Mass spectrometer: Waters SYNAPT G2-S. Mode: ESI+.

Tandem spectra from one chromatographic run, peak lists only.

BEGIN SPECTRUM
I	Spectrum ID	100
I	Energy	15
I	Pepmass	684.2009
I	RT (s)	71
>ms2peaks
147.0667   134
149.0438   129
207.0323   304
208.0309   91
221.0835   303
222.0855   167
223.0817   67
225.0445   85
266.9998   248
281.0505   371
282.0537   114
324.9836   74
324.9897   63
326.9836   62
341.0172   1000
342.0185   313
343.0073   60
343.0157   230
355.0693   393
356.0685   115
356.0763   61
357.0639   102
359.0295   90
400.9815   156
429.0885   521
430.0797   80
430.0913   176
431.0858   130
END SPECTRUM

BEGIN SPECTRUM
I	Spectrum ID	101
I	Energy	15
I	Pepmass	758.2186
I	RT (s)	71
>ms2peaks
147.0640   65
147.0687   67
148.0691   36
207.0318   127
208.0347   43
221.0840   365
222.0857   70
281.0512   1000
282.0466   142
282.0541   117
283.0446   36
324.9908   36
326.9606   74
326.9686   119
341.0174   440
342.0134   53
342.0247   77
343.0198   38
355.0701   230
415.0367   143
417.0308   50
429.0864   146
429.0962   48
430.0904   57
431.0883   59
503.1104   86
504.1011   74
758.2166   66
END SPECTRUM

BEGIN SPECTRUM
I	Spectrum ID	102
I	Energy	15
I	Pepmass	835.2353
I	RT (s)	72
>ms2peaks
207.0338   194
221.0830   1000
222.0830   311
223.0818   224
255.9544   246
266.9984   241
268.0018   282
268.9928   287
269.0031   231
281.0512   492
282.0467   193
282.0565   409
283.0468   348
284.0509   231
326.9791   199
341.0188   311
342.0185   199
355.0620   289
355.0715   584
356.0689   524
357.0671   991
358.0678   275
400.9885   178
417.0401   197
431.0853   204
505.0986   317
564.4998   343
810.5923   202
END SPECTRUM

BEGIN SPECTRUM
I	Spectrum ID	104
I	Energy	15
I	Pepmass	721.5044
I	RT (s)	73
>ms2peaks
102.0917   55
123.1200   45
145.0503   44
166.1610   44
184.1743   40
202.1093   89
216.1238   89
228.1208   33
281.2497   54
283.2624   428
284.2650   135
285.1784   40
285.1853   36
285.2401   33
324.2178   45
325.9517   35
375.7705   62
426.2716   45
449.4202   35
495.2610   52
517.3633   61
574.3761   89
574.8852   62
607.3875   36
617.8956   44
663.4553   39
702.3029   37
721.5030   1000
END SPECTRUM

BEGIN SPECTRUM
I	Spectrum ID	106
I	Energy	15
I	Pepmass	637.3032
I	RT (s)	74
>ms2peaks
141.0699   39
147.1170   76
148.1210   12
151.0157   11
163.0157   28
175.0158   25
227.0468   25
239.0467   52
260.9922   10
295.1087   13
337.0233   532
338.0267   56
393.0856   220
394.0892   34
413.0541   31
469.1161   148
470.1198   24
525.1788   505
526.1822   126
527.1846   22
581.2414   1000
582.2452   288
583.2471   51
637.3038   378
END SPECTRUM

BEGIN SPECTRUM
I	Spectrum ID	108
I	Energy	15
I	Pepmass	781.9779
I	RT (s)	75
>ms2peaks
114.8946   224
123.1167   326
128.1071   190
128.1297   190
144.9271   275
173.1566   169
184.0723   190
184.1705   203
210.0855   278
216.1249   313
227.2009   617
281.2476   220
283.2599   321
284.1826   207
285.1856   722
297.2839   211
355.0675   186
399.2895   372
416.2208   224
510.4576   271
571.2061   233
571.3179   199
609.1257   233
646.3648   233
764.3741   186
765.3679   313
767.4820   169
781.9872   1000
END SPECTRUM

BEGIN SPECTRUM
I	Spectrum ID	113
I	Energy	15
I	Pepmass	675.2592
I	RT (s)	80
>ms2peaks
127.0484   354
142.0529   243
165.0505   410
181.0894   243
203.1039   278
210.0852   493
211.0944   312
222.1148   389
295.0993   324
295.1056   280
312.8152   271
315.0399   458
327.0977   1000
331.2419   264
337.1412   250
386.3806   264
398.9652   441
398.9737   376
401.1511   465
513.2512   243
525.3438   333
585.3722   257
635.3920   542
649.4103   271
657.3251   292
673.4492   271
675.2540   803
675.2672   608
END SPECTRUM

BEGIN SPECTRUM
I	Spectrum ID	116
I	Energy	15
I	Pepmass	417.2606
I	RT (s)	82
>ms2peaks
119.0861   24
120.0901   13
417.2608   1000
END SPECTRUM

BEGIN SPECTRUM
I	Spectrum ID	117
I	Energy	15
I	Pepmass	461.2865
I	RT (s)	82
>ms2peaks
461.2865   1000
END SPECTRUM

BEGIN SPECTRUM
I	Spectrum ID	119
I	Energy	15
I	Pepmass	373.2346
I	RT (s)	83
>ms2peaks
121.1076   466
143.0862   270
145.1010   159
147.1144   164
148.0802   206
162.0937   180
184.0636   195
186.0536   185
207.1712   169
209.1307   333
218.0834   201
218.1276   201
219.1214   265
243.0929   196
245.1271   307
246.1385   175
250.9737   249
254.9979   159
268.2705   228
276.3087   222
292.2068   322
299.2127   212
324.9868   159
336.4006   190
339.1962   262
347.8524   190
347.9135   354
373.2352   1000
END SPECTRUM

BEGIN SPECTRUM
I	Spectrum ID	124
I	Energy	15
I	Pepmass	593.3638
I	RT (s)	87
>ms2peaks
593.3646   1000
END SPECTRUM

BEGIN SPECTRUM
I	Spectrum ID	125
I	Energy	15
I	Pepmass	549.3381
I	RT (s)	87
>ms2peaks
549.3381   1000
END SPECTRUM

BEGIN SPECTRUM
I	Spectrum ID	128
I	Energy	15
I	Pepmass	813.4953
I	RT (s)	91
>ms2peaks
813.4951   1000
END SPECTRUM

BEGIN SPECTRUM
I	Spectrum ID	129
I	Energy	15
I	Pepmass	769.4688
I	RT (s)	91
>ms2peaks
769.4686   1000
END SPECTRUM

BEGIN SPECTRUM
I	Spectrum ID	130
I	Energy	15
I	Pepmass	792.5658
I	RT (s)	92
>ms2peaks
105.0707   15
117.0712   23
117.0894   18
133.0801   38
133.0863   80
145.1014   30
170.0551   32
170.0607   38
177.1132   53
229.2156   16
236.1485   13
309.1888   14
313.2715   23
339.2847   20
353.2145   17
486.1430   11
622.4900   17
623.5018   744
624.5045   300
625.5031   78
625.5193   91
626.5157   38
635.3804   16
709.0671   15
775.5383   305
776.5435   97
777.5505   34
792.5641   1000
END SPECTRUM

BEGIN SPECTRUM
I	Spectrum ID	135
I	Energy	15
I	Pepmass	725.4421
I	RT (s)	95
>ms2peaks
724.4391   36
724.9278   13
724.9460   25
725.4424   1000
725.5228   7
725.9395   23
END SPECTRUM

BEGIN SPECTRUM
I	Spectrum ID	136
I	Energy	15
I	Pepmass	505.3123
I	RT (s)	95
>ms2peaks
505.3132   1000
END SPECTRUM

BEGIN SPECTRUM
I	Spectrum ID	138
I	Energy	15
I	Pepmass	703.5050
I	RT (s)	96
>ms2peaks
133.0864   645
165.0454   193
166.0844   189
175.0956   166
177.1092   331
198.8485   193
217.1270   207
239.1474   217
341.1797   161
356.1475   175
379.1433   285
381.1430   226
546.1542   304
551.3104   166
562.3469   207
606.0439   184
645.8721   207
660.6760   198
666.4024   180
666.9011   668
676.5390   207
680.1691   170
687.4753   1000
687.4914   847
688.1963   272
688.4878   875
END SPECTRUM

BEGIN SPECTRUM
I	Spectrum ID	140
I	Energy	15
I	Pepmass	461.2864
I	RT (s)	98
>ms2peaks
126.0227   6
131.0867   6
133.1020   8
147.1165   6
165.0472   5
187.1494   5
238.2178   11
262.2168   13
263.2208   5
402.3366   8
444.3883   8
461.2867   1000
END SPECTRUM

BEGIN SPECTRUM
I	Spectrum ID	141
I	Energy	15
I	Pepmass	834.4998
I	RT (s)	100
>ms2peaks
117.0924   14
125.0003   53
133.0873   15
147.0674   10
184.0735   1000
185.0762   75
207.0293   22
221.0861   40
266.9989   30
267.9984   16
281.0488   38
282.0529   20
283.0488   15
341.0207   12
355.0691   60
356.0710   38
357.0706   31
798.4614   10
798.4801   13
799.4613   10
827.0825   11
827.5703   11
832.5798   10
834.4968   372
END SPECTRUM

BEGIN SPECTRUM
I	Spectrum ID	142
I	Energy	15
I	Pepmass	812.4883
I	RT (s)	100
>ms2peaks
111.1207   41
124.9993   72
146.9842   66
184.0738   870
185.0776   148
229.1570   39
329.0538   37
375.0930   31
520.4178   41
596.7556   50
599.0840   44
626.9711   39
629.4908   104
631.4966   36
689.4810   33
746.9487   42
753.4754   269
753.4922   154
754.4828   102
755.4836   53
755.4974   166
756.5063   73
756.6564   37
757.4915   48
786.6022   41
791.7883   33
800.3325   52
812.4921   1000
END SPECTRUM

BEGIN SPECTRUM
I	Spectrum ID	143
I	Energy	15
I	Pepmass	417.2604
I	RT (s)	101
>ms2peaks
105.0701   20
119.0850   47
145.0989   17
147.1149   24
149.0226   34
149.1249   19
165.0483   242
166.0474   17
171.1372   16
185.1356   15
187.1451   22
190.9875   17
193.1203   22
199.1523   18
211.0881   18
214.1567   17
243.1454   18
295.1438   22
295.1943   304
296.1890   25
296.2004   49
326.9674   19
328.1627   26
378.3615   16
384.9557   26
399.1770   17
400.2308   18
417.2608   1000
END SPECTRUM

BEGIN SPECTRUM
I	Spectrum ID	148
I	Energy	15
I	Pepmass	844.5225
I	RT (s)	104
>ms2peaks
162.9558   21
184.0736   12
623.5016   25
624.5058   13
661.4562   74
662.4593   33
663.4562   8
663.4680   19
784.4361   13
785.4492   667
786.4527   332
787.4583   200
788.4612   49
844.5225   1000
END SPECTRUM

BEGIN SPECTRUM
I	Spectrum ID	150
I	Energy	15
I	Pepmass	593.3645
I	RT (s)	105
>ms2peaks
160.0854   10
481.2673   7
541.8592   6
593.3639   1000
END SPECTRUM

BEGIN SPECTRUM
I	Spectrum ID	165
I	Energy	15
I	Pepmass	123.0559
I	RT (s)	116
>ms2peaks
105.0459   23
106.0274   55
123.0562   1000
END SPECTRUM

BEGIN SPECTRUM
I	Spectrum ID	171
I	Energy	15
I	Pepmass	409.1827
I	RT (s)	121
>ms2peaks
109.0802   7
119.0860   7
123.1149   8
131.0856   12
131.0906   9
133.0853   12
136.0664   10
146.0762   8
157.1035   9
169.1133   7
169.9657   10
177.0561   16
197.1324   10
219.0875   7
224.1039   7
232.1882   7
238.0804   8
251.1264   9
268.2657   9
285.1180   10
323.2401   7
329.7203   9
351.8359   8
353.0365   12
366.1392   8
393.2255   8
393.2807   9
409.1831   1000
END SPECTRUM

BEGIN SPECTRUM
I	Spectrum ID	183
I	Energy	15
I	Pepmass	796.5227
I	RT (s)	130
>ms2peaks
162.9554   20
184.0742   156
185.0742   9
551.5077   9
575.3442   10
575.4991   29
575.5144   17
576.5145   13
590.1946   11
592.2238   11
593.2201   9
613.4536   54
613.4698   16
614.4670   9
615.4581   13
693.9646   9
701.5732   10
736.4335   24
737.4135   9
737.4390   198
737.4522   451
738.4518   315
738.4747   29
739.4532   173
739.4713   73
740.4423   10
740.4692   57
796.5214   1000
END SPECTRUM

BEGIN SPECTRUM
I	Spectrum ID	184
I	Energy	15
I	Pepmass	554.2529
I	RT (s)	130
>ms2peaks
104.1085   45
163.9749   45
165.9716   26
199.1445   24
313.3291   29
331.8771   22
379.3046   29
415.7411   25
427.2181   40
428.2256   33
429.2220   48
458.1992   22
499.2197   37
500.2176   116
510.3748   26
518.2110   38
518.2253   182
518.2363   122
519.2286   101
519.2510   27
520.2276   22
536.2150   37
536.2306   135
536.2417   391
537.2464   162
538.2269   59
538.2404   59
554.2515   1000
END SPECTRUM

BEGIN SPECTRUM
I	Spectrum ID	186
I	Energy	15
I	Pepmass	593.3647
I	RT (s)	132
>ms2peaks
162.9495   5
185.0982   11
508.0753   6
518.2278   12
536.2298   7
552.3073   5
554.2424   13
554.2534   10
555.2525   7
593.3646   1000
END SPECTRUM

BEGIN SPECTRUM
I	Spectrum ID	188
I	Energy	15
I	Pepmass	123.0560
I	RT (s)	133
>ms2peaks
100.9134   8
101.8832   11
102.9689   11
103.9023   19
103.9189   14
105.0083   16
105.0459   7
106.0271   17
107.0608   17
107.9895   11
109.1455   16
110.1200   11
110.8701   13
113.9040   12
114.1550   7
115.8589   11
116.9388   8
123.0558   1000
END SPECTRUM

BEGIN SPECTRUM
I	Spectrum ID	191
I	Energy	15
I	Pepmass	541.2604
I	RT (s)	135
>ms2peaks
104.1076   18
125.0022   10
184.0736   42
483.2414   5
541.2606   1000
END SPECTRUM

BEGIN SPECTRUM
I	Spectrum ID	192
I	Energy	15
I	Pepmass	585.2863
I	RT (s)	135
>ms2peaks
585.2866   1000
END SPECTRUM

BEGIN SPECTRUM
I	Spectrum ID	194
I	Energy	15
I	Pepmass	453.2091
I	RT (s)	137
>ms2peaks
313.2714   21
314.2773   7
453.2088   1000
END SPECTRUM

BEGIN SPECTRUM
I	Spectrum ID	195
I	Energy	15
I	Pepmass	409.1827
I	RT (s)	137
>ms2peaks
121.0109   5
145.0775   5
152.0720   9
187.1479   6
207.1185   5
245.0402   5
267.2106   8
327.0818   6
349.0604   5
371.0514   6
400.8931   5
405.1103   6
409.1824   1000
END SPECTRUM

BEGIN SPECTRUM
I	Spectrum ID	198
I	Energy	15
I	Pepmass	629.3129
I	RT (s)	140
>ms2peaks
147.1180   8
462.9836   7
486.0994   5
629.3131   1000
END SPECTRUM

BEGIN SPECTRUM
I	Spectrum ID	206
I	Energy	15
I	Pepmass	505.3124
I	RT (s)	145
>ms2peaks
104.1076   6
106.0147   9
116.8588   6
120.9684   5
124.9998   5
128.9862   7
132.1313   7
183.8921   5
222.8038   6
315.0607   5
316.2929   8
328.9603   7
337.7269   6
342.3702   6
372.2384   7
380.6772   6
425.2814   7
431.6688   6
482.6712   5
495.9524   6
505.3118   1000
END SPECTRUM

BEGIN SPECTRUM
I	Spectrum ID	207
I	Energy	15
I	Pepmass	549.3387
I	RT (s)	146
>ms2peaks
298.3469   26
299.3512   5
383.1407   8
534.2219   6
549.3392   1000
END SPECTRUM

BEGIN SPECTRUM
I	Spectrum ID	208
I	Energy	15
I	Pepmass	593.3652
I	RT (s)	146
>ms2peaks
184.0718   5
185.1005   9
198.1059   8
211.1114   6
310.3127   5
374.1906   7
552.3008   10
554.2443   8
593.3636   1000
END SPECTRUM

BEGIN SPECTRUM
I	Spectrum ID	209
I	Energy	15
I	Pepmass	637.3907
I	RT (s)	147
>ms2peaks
147.1173   5
283.2658   21
337.0207   21
469.1207   7
470.1128   5
525.1758   11
526.1855   7
581.2336   21
581.2448   54
582.2461   20
583.2436   6
637.3900   1000
END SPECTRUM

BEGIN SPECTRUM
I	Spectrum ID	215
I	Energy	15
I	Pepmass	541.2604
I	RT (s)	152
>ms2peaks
104.1068   26
125.0023   9
184.0744   67
403.4585   6
483.2477   9
485.2614   12
530.0985   6
541.2602   1000
END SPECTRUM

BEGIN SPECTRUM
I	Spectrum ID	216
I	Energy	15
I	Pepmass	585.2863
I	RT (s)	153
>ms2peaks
202.1097   5
568.1577   5
585.2864   1000
END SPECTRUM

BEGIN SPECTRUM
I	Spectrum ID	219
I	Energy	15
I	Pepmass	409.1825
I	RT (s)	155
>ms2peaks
104.0828   8
105.0708   17
107.0822   8
111.0842   13
112.0218   8
119.0446   12
119.0846   8
123.1146   12
131.0871   13
163.0195   9
169.0621   9
175.1516   11
195.9561   8
199.1049   16
201.1288   13
210.1392   8
233.9698   10
240.2731   10
241.1990   8
248.0728   8
251.9986   8
268.2614   25
268.2711   19
269.2051   14
322.1918   8
329.9756   11
357.1851   8
409.1818   1000
END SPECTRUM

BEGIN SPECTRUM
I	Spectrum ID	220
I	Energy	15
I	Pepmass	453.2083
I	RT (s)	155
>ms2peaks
121.0992   5
139.1123   6
145.1011   7
157.1000   6
158.0950   11
172.0884   6
188.1468   6
241.1823   6
293.1600   5
304.1246   5
313.2748   11
314.2826   9
327.0795   6
363.0943   6
374.9196   5
391.0602   9
435.8699   6
437.3499   6
453.2083   1000
END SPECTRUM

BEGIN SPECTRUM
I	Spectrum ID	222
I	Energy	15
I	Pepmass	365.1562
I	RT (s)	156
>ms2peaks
107.0875   31
109.0758   31
110.9762   44
126.0214   32
133.1000   50
135.1232   42
143.0814   35
147.1236   32
148.1134   58
153.0686   45
163.0440   44
176.1278   34
199.1454   63
215.1454   53
223.1901   35
233.9758   31
282.2775   31
306.2470   35
309.2745   79
317.7274   38
324.3206   35
324.9921   41
325.9886   40
326.9676   87
327.2162   71
347.2611   55
356.8008   41
365.1568   1000
END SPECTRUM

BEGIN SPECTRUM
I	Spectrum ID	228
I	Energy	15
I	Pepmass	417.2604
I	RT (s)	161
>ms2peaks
119.0861   25
120.0834   41
129.0693   58
149.0246   45
157.0972   38
161.1318   44
165.0485   25
177.1122   29
181.0910   40
195.1187   20
202.1069   25
216.1777   32
221.1901   27
284.1348   27
302.1301   21
328.9625   34
330.9674   25
331.0429   23
333.2623   34
336.2331   27
346.2119   21
358.9449   49
384.9493   28
389.3896   21
399.2144   21
400.9815   24
400.9888   24
417.2598   1000
END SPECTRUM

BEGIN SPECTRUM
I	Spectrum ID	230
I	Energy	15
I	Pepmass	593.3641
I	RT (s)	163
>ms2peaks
116.0165   6
185.1012   11
210.1075   8
278.1863   8
417.2552   15
417.2647   12
530.3899   6
552.3090   11
593.3646   1000
END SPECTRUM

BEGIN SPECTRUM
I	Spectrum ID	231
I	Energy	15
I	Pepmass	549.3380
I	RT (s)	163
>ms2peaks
298.3477   13
373.2314   5
477.5026   5
495.2601   6
534.2319   8
549.3384   1000
END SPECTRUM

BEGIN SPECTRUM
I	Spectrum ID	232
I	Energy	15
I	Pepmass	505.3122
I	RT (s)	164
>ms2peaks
165.0481   6
283.0491   5
283.9764   7
293.2244   6
462.2589   6
505.3124   1000
END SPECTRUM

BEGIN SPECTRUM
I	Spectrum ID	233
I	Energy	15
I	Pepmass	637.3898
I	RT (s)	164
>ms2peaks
283.2658   11
337.0225   6
393.0834   5
461.2820   17
637.3904   1000
END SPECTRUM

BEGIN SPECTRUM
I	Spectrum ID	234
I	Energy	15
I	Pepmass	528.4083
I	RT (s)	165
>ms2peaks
101.0857   282
126.0239   234
133.0853   795
133.0901   1000
166.0802   410
177.1105   427
189.1464   276
207.1005   259
246.1586   234
277.1902   385
283.1770   245
298.2533   368
337.2751   276
337.7690   234
371.2227   275
382.3828   343
383.3313   284
388.1537   234
423.3264   309
467.1860   326
479.4031   301
486.3076   577
509.4934   276
511.3737   923
511.3885   975
513.3483   376
514.2340   259
528.4046   518
END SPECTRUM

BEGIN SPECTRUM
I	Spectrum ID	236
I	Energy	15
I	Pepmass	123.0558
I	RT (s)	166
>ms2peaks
100.9573   16
101.9247   66
102.0639   15
102.1181   17
103.0276   18
104.9838   20
106.0295   72
111.8705   28
111.9972   16
112.9760   19
113.0029   17
114.1152   21
123.0557   1000
END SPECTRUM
